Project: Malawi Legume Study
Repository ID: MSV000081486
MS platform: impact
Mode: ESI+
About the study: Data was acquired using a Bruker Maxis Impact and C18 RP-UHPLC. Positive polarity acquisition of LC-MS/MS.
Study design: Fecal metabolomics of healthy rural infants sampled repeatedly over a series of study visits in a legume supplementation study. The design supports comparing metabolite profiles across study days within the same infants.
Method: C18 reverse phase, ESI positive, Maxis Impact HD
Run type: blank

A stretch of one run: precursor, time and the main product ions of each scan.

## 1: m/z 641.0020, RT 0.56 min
above 20% of base peak: 602.0289 641.0002 603.0233 329.0415 393.9725 304.9780
5-20%: 436.9681 562.0145 261.9231 542.1468 542.0217 590.4229 638.3757 280.8530 616.9808 259.8345 351.9586 622.0154 337.1162 358.8619 623.6340 375.0495 399.0749 637.9576 475.9889 518.0118 540.0048 595.9707

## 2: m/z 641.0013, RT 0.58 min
above 20% of base peak: 641.0030
5-20%: 360.0094 539.9962 491.1726 476.0096 110.9317 331.9157 326.9816 475.0345 125.9915 247.9370 167.9341 278.7487 348.6891 539.9675 633.3820 521.9791 185.9525 393.9755 531.2261 242.9206 455.2035 398.9528 607.9092 622.0358 461.1892 130.9311 497.9975

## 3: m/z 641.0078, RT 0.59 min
above 20% of base peak: 602.0203 641.0098 518.0122 206.9709 309.9579 274.9341 281.9541
5-20%: 289.3294 435.9701 521.5091 564.9267 331.9501 598.0360 317.9999 540.0089 450.7737 142.0028 603.5882 266.9253 542.0092 597.9745 268.9812 349.3100 427.9269 622.0540 523.9907 227.9613 243.9442

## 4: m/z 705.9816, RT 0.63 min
above 20% of base peak: 644.0105 705.9748 602.0168 645.0157
5-20%: 622.0373 286.9476 601.9542 538.0082 487.9122 644.9565 704.0226 311.9398 658.0013 492.9536 291.9840 80.0483 86.9089 291.9492 327.0299 587.2055
below 5%: 252.9356 373.9725 513.0446 534.9407 604.5853 481.9900 493.0033 572.9223

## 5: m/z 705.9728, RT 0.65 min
above 20% of base peak: 644.0117 705.9775
5-20%: 603.0340 643.9380 290.9307 582.0270 80.9480 320.8910 263.9507 466.9951 645.0089 469.3188 374.4556 599.9084 635.8748
below 5%: 84.9584 353.9191 622.0162 678.9711 226.9721 457.9641 490.0727 641.0127 436.9791 231.0959 551.9686 591.9862 602.0168

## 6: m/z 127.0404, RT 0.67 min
above 20% of base peak: 127.0383 84.9606 102.9691
5-20%: 107.0214

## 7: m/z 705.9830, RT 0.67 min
above 20% of base peak: 644.0131 705.9900 645.0092
5-20%: 622.0331 646.0112 650.0250 521.4424 481.2420 623.0374 685.9600 518.0024 579.8350 582.0260
below 5%: 86.9076 228.9061 313.9391 496.1304 602.0207 250.9692 562.9097 641.5144 429.8206 162.0735 168.0028 527.1492 406.0095 520.0108 588.8768

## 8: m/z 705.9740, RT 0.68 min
above 20% of base peak: 644.0098 705.9794
5-20%: 645.0074 602.0208 371.9315 622.0266 582.0219 254.9280 161.0301 614.1003 82.9452 318.9427 416.9657 572.1697 412.9698 703.7743 405.0212 536.5066 643.9524
below 5%: 603.0037 641.4994 102.9711 204.9868 330.3951 466.8050 314.9424 437.1337 642.7654

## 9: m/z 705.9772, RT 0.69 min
above 20% of base peak: 644.0105 705.9811 645.0214
5-20%: 602.0139 622.0287 603.0310 351.4187 392.4050 265.2521 257.0136 265.9437 204.9811 643.9180 513.9825 685.9600 396.9719 643.7220
below 5%: 376.9670 403.9280 290.9439 644.0781 650.4982 341.8152 386.7844 620.0248 641.5020 645.9998 518.9953

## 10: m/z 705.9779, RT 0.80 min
above 20% of base peak: 644.0099 705.9783 645.0127
5-20%: 602.0235 582.0119 622.0330 413.9833 685.9740 641.0073 668.8038 422.0677 491.9002 191.9565 600.6465 328.9491
below 5%: 209.0727 668.9014 678.0157 319.0917 638.9572 460.9967 578.9701 84.0815 343.1536 704.4106 86.0983 455.9909 608.2350

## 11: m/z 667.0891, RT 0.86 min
above 20% of base peak: 622.0268 623.0276
5-20%: 285.9536 539.9954 393.9695 267.9341 455.9850 290.9290
below 5%: 289.9464 475.9842 245.9391 602.0227 621.8731 391.9730 621.9131 624.0223 385.1345 351.9510 387.2252 641.7490 541.0055 624.0748 249.9172 158.9306 210.8765 228.9698 494.0079 536.8173

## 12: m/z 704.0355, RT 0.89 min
above 20% of base peak: 644.0127
5-20%: 645.0204 643.9534 622.0226 581.9827 373.0157 685.9666 633.2151 274.9356 393.6599 644.4280 511.0347 641.0131
below 5%: 650.5049 383.4513 392.0548 420.3371 602.0280 624.4211 631.9775 641.5005 698.0109 601.9788 339.1570 646.0347 338.9001 539.1831 235.0873

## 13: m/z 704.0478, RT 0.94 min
above 20% of base peak: 644.0092 602.0218
5-20%: 644.0834 562.0244 582.0386 645.0226 216.1676 650.0104 84.9618 455.9977 680.0754 88.1097 433.8076 408.8448 597.7617 601.5662 685.9713 455.9597 567.2222 641.0074 285.9510 602.9995 604.8999 641.6063 517.7386 398.0340 604.0304 422.1043

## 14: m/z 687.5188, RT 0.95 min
above 20% of base peak: 622.0325 602.0245 582.0230 149.0116
5-20%: 411.9796 167.0215 657.9817 331.9541 371.9708 283.9934 201.9774 224.9403 177.0224 342.8044 359.2535 255.0331 269.9310 436.9864 503.2963 563.7913 617.9133 355.9904 563.1281 204.9685 329.9596 350.0078 640.2503 170.9720

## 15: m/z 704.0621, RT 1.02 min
above 20% of base peak: 644.0106
5-20%: 645.0098 602.0223 622.0298 518.0012 582.0215 84.9122 520.0181 519.0627 465.9178 434.0631 407.0645
below 5%: 259.9514 336.8758 498.0088 456.8946 610.7062 606.6682 222.0275 512.8058 223.9369 469.1096 403.0210 248.9725 269.9457 316.9218 374.9686 550.6096

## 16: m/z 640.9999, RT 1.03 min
above 20% of base peak: 641.0004 602.0261
5-20%: 435.9679 603.0201 582.0146 238.8624 541.8789 533.4138 540.0592 397.9726 602.9714 522.0092 594.2460 194.0181 246.9869 475.2031 562.0152 371.9818 519.2299 591.9464 274.9379 340.9348 343.9022 487.9321 523.0078 414.0664 423.0095 599.9668

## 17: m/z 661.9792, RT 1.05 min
above 20% of base peak: 622.0275 659.9900
5-20%: 254.9299 640.9987 245.9340 641.9987 254.8856 309.9608 650.0013 558.0150 394.8019 267.9447 405.1527 393.9633 456.0165 557.0980 617.9759 621.9766 413.9702 441.2382 651.5449 310.9712 335.1708 371.9102 651.0298 233.0242 350.8503 351.9603

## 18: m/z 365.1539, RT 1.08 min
above 20% of base peak: 337.2096 322.1522 299.1325 360.9784 357.2274 313.1984 329.0404 99.9893 331.0684 336.1806 337.1758 201.9182 243.0859 363.4085 303.1110 286.3342 158.9332 249.1060 363.0165

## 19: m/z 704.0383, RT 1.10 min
above 20% of base peak: 644.0125
5-20%: 645.0231 602.0195 643.9352 476.0053 169.9601 622.0496 645.9885 518.0143 391.0108 412.9375
below 5%: 463.3917 541.0350 698.0212 646.0396 418.8815 533.2233 562.0024 292.0462 333.9458 371.9520 391.0821 455.9884 510.9537 527.5710 539.9916 644.0914 246.9603

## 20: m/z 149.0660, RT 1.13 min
above 20% of base peak: 105.0339 99.0095 131.0181 131.9943 123.9881 132.9347

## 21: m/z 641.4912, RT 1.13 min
above 20% of base peak: 602.0236
5-20%: 393.9930 604.0338 622.0275 622.9885 476.9515 396.9179 499.9933 292.8855 372.9052 337.2054 477.4539 575.9577 330.2922 207.9573 375.9673 546.9454 561.9978 270.9902 348.9549 385.9311 637.9734 244.9352 315.1201 285.0132 589.4962 638.3521 404.7868

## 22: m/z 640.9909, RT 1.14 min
above 20% of base peak: 602.0220 640.9969 265.9387 582.0095 604.0391 622.0211 373.9608 393.9655 295.9584 247.0891
5-20%: 421.0205 521.0217 327.3612 439.9905 340.2148 345.1047 541.9885 435.9916 471.8207 156.9954 388.0550 473.4090 254.9284 305.9547 415.9657 274.9308 351.9694 329.9608

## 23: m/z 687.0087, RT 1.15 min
above 20% of base peak: 622.0342 377.0183 641.0188 643.0460 540.0099 610.0331
5-20%: 331.9498 644.0009 657.9864 477.9922 112.9898 149.0126 172.1191 375.0267 540.1159 648.0085 376.4641 397.0399 575.9633 167.0220 414.9247 602.0455 150.0151 161.0625 438.6821 641.5081 516.8798 540.1791

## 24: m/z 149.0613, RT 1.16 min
above 20% of base peak: 149.0612
5-20%: 105.0384 106.9903
below 5%: 130.0077

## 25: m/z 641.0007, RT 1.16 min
above 20% of base peak: 602.0308
5-20%: 540.0295 455.9892 364.0547 245.9302 620.9657 289.9547 224.9719 310.0626 548.5574 528.9877 208.9198 505.1588 185.0928 262.9328 265.9363 457.9962 307.9933 217.1058 247.9248 287.9519 329.1027 499.9352 582.0270 638.3365 290.9242 593.2310 204.9742

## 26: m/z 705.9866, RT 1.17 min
above 20% of base peak: 644.0098 705.9789
5-20%: 602.0073 639.9623 644.9952 173.0091 563.2856 583.0257 381.0658 686.1871 643.9091 672.9557
below 5%: 393.6796 515.0837 643.8398 685.9853 270.9593 427.9812 562.0206 641.4849 84.9617 334.8880 365.1397 393.9789 258.1147 269.9317 455.9810 170.9958

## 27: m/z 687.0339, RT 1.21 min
above 20% of base peak: 622.0327 623.0305 397.0352 640.9798 378.0124 468.5479 657.9941
5-20%: 519.9885 602.0287 292.9876 355.9432 573.9628 309.9536 640.9261 453.9808 603.6761 660.9564 168.9608 331.9514 641.5029 130.9987 342.0344 372.9677 377.0196 582.0056 661.5155 212.9143 557.8755

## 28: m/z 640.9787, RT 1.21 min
above 20% of base peak: 602.0238 517.9955 310.9973
5-20%: 455.9842 492.0125 581.9887 535.4967 373.9703 218.9450 227.9580 297.9857 338.9125 171.9512 233.0035 371.9712 463.1012 539.6647 227.0291 121.9832 149.9469 201.9740 212.9137 317.9791 437.9811 540.0153 603.0244 389.0872 588.9215

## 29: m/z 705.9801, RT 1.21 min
above 20% of base peak: 644.0096 705.9767 645.0019 602.0386
5-20%: 602.0129 622.0283 349.0171 603.0297 548.3628 550.9583 586.0330 337.1032 396.0267 242.0338 646.0157 223.8931 519.6572 593.3804 83.0216 645.5991 411.1565 84.9118 453.9969 661.1326 663.5373 685.9772 123.0819 204.9776

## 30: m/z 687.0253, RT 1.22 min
above 20% of base peak: 622.0321 641.0065 582.0201 149.0085 320.2841
5-20%: 267.9426 162.8630 381.0315 667.9336 509.3825 539.9955 642.0161 659.9685 534.9516 130.9983 496.9793 512.8380 361.0971 377.0194 385.0273 167.0209 595.0458 667.5118 146.0118 619.1081 223.9339 375.1100 376.7510
